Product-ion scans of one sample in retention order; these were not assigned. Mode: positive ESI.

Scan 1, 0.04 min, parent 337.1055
mz	Intensity
250.9167	46
258.8955	90
264.8771	59
272.8876	98
276.9069	174
278.9069	49
290.9007	176
294.9173	1000
295.9221	156
296.9207	92
297.8988	79
299.9054	57
306.9030	54
308.9087	338
312.9294	780
313.9282	213
314.9253	111
317.9403	88
326.9158	50
331.2166	97
337.1042	380

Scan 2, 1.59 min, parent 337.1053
mz	Intensity
258.8992	68
258.9377	63
269.9183	89
270.9258	57
276.9094	286
277.9044	78
278.9044	77
288.8969	59
290.8978	213
291.8994	78
294.9207	1000
295.9182	145
296.9189	104
297.9008	80
298.8975	87
299.9007	85
308.9067	392
310.9172	108
312.9295	708
313.9045	80
313.9275	99
314.8959	60
314.9257	129
317.9360	87
320.8994	65
337.1058	311

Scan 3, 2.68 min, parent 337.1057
mz	Intensity
258.8948	68
260.9142	83
267.9218	60
272.8868	76
276.9073	241
290.8997	170
294.9193	1000
295.9243	156
296.9052	65
297.8986	86
299.9045	53
304.9050	54
306.9066	81
308.9085	302
310.9122	58
312.9293	834
313.9286	143
314.9292	197
317.9373	99
326.9174	81
331.2192	98
337.1049	259

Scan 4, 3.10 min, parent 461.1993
mz	Intensity
129.1013	25
285.1346	24
368.8728	34
386.9008	17
428.8522	36
446.8593	28
459.1859	223
461.2001	1000

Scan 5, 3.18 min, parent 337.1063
mz	Intensity
258.8960	74
260.9098	67
269.9181	77
276.9107	270
277.9102	58
290.8983	181
292.9035	58
294.9182	1000
295.9249	110
296.9131	169
297.8997	90
299.9022	96
306.9063	110
308.9062	336
312.9308	680
313.2087	56
313.9276	112
314.9274	121
317.9390	99
326.9247	59
331.2167	64
337.1060	291

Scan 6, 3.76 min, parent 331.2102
mz	Intensity
145.0505	61
202.1100	53
232.9408	53
269.9199	125
290.8982	115
298.8927	56
299.9008	95
306.9055	56
308.9051	68
329.1989	107
331.2103	1000

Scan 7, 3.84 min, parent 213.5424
mz	Intensity
84.9605	1000
92.0491	500
93.0560	121
102.9692	182
108.0458	518
130.9362	140
133.0649	153
133.9808	376
140.0158	206
142.9854	896
143.9838	151
156.0121	265
158.9245	233
161.0487	278
163.9710	137
170.0560	518
172.0880	236
172.9684	129
174.9796	115
193.9481	321
194.0226	147
194.9119	107
194.9468	211
198.0187	312
200.9468	521
212.0358	746

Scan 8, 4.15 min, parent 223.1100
mz	Intensity
84.9593	74
117.0692	62
138.9660	108
140.9607	60
141.0223	136
152.9512	107
156.9745	133
158.9689	181
170.9639	115
174.9865	1000
176.9816	604
181.0563	55
183.0306	59
184.9705	384
188.9754	125
194.9915	174
199.9955	84
201.0461	117
202.9803	57

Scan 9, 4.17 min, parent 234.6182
mz	Intensity
158.9295	429
159.0321	319
170.9616	319
174.9867	412
176.9375	382
186.9384	328
193.9467	731
198.9315	861
202.9486	374
208.9243	408
216.9389	1000
232.9317	336

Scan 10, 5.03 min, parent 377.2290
mz	Intensity
290.9030	56
299.9046	36
303.1512	64
306.9080	39
308.9088	122
320.8884	36
329.1298	46
329.8930	31
330.8801	36
354.8827	28
356.8907	28
375.2083	89
377.2254	1000

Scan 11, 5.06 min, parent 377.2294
mz	Intensity
202.1091	45
290.9020	90
308.9082	125
354.8943	68
359.2178	51
375.2041	56
377.2250	1000

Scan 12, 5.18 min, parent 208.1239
mz	Intensity
84.9600	505
102.9693	45
104.9605	73
120.9816	52
138.9623	118
156.9750	395
158.9906	89
170.9623	104
174.9856	1000
176.9810	56
184.9701	298
192.9958	45
200.9483	65
202.9812	55

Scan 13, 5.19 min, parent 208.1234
mz	Intensity
84.9602	341
102.9675	81
104.9604	50
120.9543	74
120.9836	46
122.9690	79
138.9641	137
140.9827	62
156.9762	276
158.9913	75
170.9664	37
174.9856	1000
176.9856	81
184.9702	248
192.9982	59
194.9069	47
202.9764	45

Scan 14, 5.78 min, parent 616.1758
mz	Intensity
437.1959	14
475.9868	14
477.9890	11
540.0088	27
555.1702	29
557.1630	287
558.0125	12
558.1663	90
559.1653	13
614.1791	94
616.1777	1000

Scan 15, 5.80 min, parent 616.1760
mz	Intensity
475.9892	16
477.9874	16
498.1507	13
506.8076	10
540.0058	29
555.1812	20
556.1717	17
557.1625	321
558.1188	12
558.1660	96
559.1658	24
614.1786	85
616.1775	1000

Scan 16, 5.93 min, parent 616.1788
mz	Intensity
540.0062	101
557.1630	244
558.0191	40
558.1674	103
614.1867	70
616.1784	1000

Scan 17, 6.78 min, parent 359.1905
mz	Intensity
97.9670	24
105.0028	31
110.9763	50
133.9894	31
141.0241	25
146.9971	50
148.0036	43
165.0095	26
167.0402	37
177.0570	24
183.0344	57
184.0407	33
185.0509	28
189.0447	24
196.0398	31
201.0408	66
202.0520	77
215.0661	29
218.0614	29
223.0688	26
225.0770	37
229.0547	29
236.0748	39
247.0652	54
248.0693	32
254.0859	88
255.0925	26
262.9140	45
265.0729	76
266.0803	44
267.0924	28
268.0933	27
341.1800	827
342.1825	199
357.1729	27
359.1906	1000

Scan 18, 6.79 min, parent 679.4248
mz	Intensity
184.0737	96
283.2641	62
341.1785	311
342.1849	68
343.1879	20
359.1906	1000
360.1952	329
361.2033	51
363.1806	21
377.2010	525
378.2053	109
476.2349	25
494.2534	29
639.2725	30

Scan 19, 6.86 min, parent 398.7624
mz	Intensity
85.0291	382
124.9999	60
144.1034	71
163.0157	56
184.0714	57
283.2637	1000
284.2690	89
292.9056	39
293.8968	43
313.2067	36
319.1925	75
330.8889	38
331.2143	115
337.2057	287
338.2108	65
339.2231	62
341.2715	82
357.2309	68

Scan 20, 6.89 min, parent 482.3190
mz	Intensity
257.1458	32
275.1523	60
283.2632	1000
284.2690	171
341.3055	257
342.3110	64

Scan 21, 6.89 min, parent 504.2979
mz	Intensity
102.0905	85
283.2646	1000
284.2673	323
330.8846	63
331.8873	53
342.8794	52
380.3163	61
504.2966	239

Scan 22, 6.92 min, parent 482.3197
mz	Intensity
164.1283	22
244.0877	28
275.1558	53
283.2634	1000
284.2672	215
285.2692	23
293.1649	21
339.2912	29
341.3055	238
342.3130	53
402.3549	37
482.3169	80

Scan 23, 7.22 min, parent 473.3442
mz	Intensity
352.8612	19
369.2125	41
387.2192	137
388.2233	22
473.3455	1000

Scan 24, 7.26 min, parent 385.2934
mz	Intensity
198.9676	57
283.2633	101
331.2187	52
332.8941	108
337.2040	66
339.2187	53
385.2927	1000

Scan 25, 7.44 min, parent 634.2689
mz	Intensity
142.9405	51
184.0742	120
204.0300	113
311.2962	1000
312.2985	182
313.3040	43
368.3550	151
369.3594	57
510.2857	344
511.2829	122
634.2686	345

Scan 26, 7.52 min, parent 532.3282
mz	Intensity
102.0915	143
222.0405	41
311.2964	1000
312.2995	242
408.3474	74
532.3303	339

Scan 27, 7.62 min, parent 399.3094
mz	Intensity
86.0968	52
124.9982	70
154.9421	29
163.0159	133
175.0175	26
181.0282	38
184.0713	77
311.1958	29
313.2075	69
319.1936	81
331.2160	94
332.2268	23
337.2061	368
338.2114	103
339.2201	164
340.2204	28
355.2142	58
357.2329	36
399.3089	1000

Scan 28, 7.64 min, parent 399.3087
mz	Intensity
86.0953	25
124.9996	59
154.9427	25
163.0170	73
180.9577	13
184.0719	30
198.9702	16
228.9758	17
232.9417	16
283.2596	22
313.1999	19
319.1982	44
321.2222	20
331.2168	60
337.2061	206
338.2099	41
339.2225	106
355.2139	56
356.2143	14
357.2296	40
368.8777	19
399.3090	1000

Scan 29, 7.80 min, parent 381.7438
mz	Intensity
293.1814	122
294.1841	48
311.1904	1000
312.1902	222
313.2047	46
329.2010	697
330.2072	120
331.2099	91
337.2068	48
343.1986	63
344.1971	68
361.2047	62

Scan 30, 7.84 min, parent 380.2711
mz	Intensity
154.9442	48
293.1802	107
294.1778	51
308.9074	74
311.1903	1000
312.1939	139
313.2000	74
329.2017	807
330.2059	109
331.2156	56
343.1925	72
361.2050	43

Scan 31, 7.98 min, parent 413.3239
mz	Intensity
81.0720	27
86.0978	46
104.1065	30
124.9997	46
162.9433	26
163.0130	101
180.9557	47
184.0724	103
198.9683	109
216.9789	143
217.1095	26
240.0323	31
258.0415	37
264.2688	70
276.0518	46
311.2956	169
312.2991	40
319.1977	84
331.2184	39
337.1617	31
337.2060	275
338.2075	58
339.2186	127
341.1927	41
341.2374	33
345.2098	49
346.2180	31
356.2233	26
357.2295	71
359.2444	32
362.2632	103
362.7605	78
363.2219	77
371.2696	84
371.7704	111
413.3238	1000

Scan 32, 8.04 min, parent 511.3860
mz	Intensity
86.0968	89
93.0687	56
104.1048	71
109.1020	48
162.9494	61
180.9552	88
184.0738	149
198.9668	119
216.9791	178
239.1412	61
240.0310	73
248.1493	108
253.1429	91
258.0405	196
261.1508	53
264.2675	396
265.2709	104
337.1987	51
362.2619	617
362.7610	386
363.2650	92
371.2672	1000
371.7682	548
372.2689	117
372.7776	43
380.2708	507
380.7699	242
381.2682	46
389.2773	98
418.2042	102

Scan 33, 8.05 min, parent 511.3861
mz	Intensity
86.0979	41
104.1062	46
162.9461	39
180.9585	93
184.0752	119
185.0769	41
198.9678	129
216.9787	134
239.1472	45
240.0339	68
248.1503	74
252.1516	31
253.1438	63
257.1533	46
258.0409	219
261.1583	73
264.2708	431
265.2719	105
266.1518	40
276.0524	33
337.2099	58
362.2603	464
362.7640	222
363.2653	56
371.2659	1000
371.7684	351
372.2702	112
372.7718	71
373.2633	46
380.2716	355
380.7720	231
381.2777	35
418.2042	34
436.2178	38
451.2182	46

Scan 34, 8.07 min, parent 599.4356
mz	Intensity
319.1964	151
320.1986	25
337.2059	1000
338.2093	188
339.2114	36
355.2157	145
356.2181	31

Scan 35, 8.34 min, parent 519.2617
mz	Intensity
184.0739	15
198.9664	8
216.9824	11
258.0411	22
264.2699	37
265.2702	8
322.8651	9
362.2611	51
362.7633	18
371.2668	146
371.7690	57
372.2655	17
380.2708	52
380.7761	22
381.2731	11
389.2827	11
424.8349	8
436.2173	9
477.2257	14
516.3957	7
517.3358	8
519.2621	1000

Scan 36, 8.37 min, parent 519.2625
mz	Intensity
104.1062	27
162.9444	33
180.9595	32
184.0749	69
198.9675	23
216.9803	32
239.1460	30
252.1557	34
258.0394	45
261.1571	27
264.2675	102
265.2720	38
359.2455	30
362.2640	214
362.7657	80
363.2567	22
371.2669	505
371.7683	237
372.2712	69
372.7713	38
380.2705	195
380.7736	118
381.2695	37
389.2707	28
391.7733	24
402.8491	23
436.2266	28
516.3934	54
519.2621	1000

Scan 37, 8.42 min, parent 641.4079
mz	Intensity
255.2309	256
256.2357	70
283.2638	914
284.2668	229
285.2701	27
311.2965	310
312.2922	42
371.2658	62
380.2683	31
385.2821	47
392.8680	36
561.3542	28
639.2894	31
639.3922	176
641.4096	1000

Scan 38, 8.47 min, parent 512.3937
mz	Intensity
180.9605	93
184.0769	120
198.9674	114
216.9785	166
248.1457	54
258.0432	86
261.1613	62
264.2712	177
265.2723	66
362.2624	462
362.7647	182
371.2665	1000
371.4527	56
371.7680	306
372.2676	247
380.2753	414
380.7721	173
381.2692	75
436.2181	76

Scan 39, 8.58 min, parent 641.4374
mz	Intensity
255.2335	118
256.2366	60
283.2643	483
284.2663	97
311.2932	172
390.8519	59
460.8159	51
639.4018	40
641.4382	1000

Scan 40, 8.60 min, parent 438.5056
mz	Intensity
367.1931	131
368.1982	29
438.5040	1000

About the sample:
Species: Mus musculus
Instrument: impact
Study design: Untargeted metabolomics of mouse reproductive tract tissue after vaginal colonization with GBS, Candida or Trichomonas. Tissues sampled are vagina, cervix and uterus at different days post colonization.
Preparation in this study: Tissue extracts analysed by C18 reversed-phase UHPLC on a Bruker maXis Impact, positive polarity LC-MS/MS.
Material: uterus
Method: C18 RP-UHPLC positive maXis Impact
Treatment: Trichomonas colonization
Tags: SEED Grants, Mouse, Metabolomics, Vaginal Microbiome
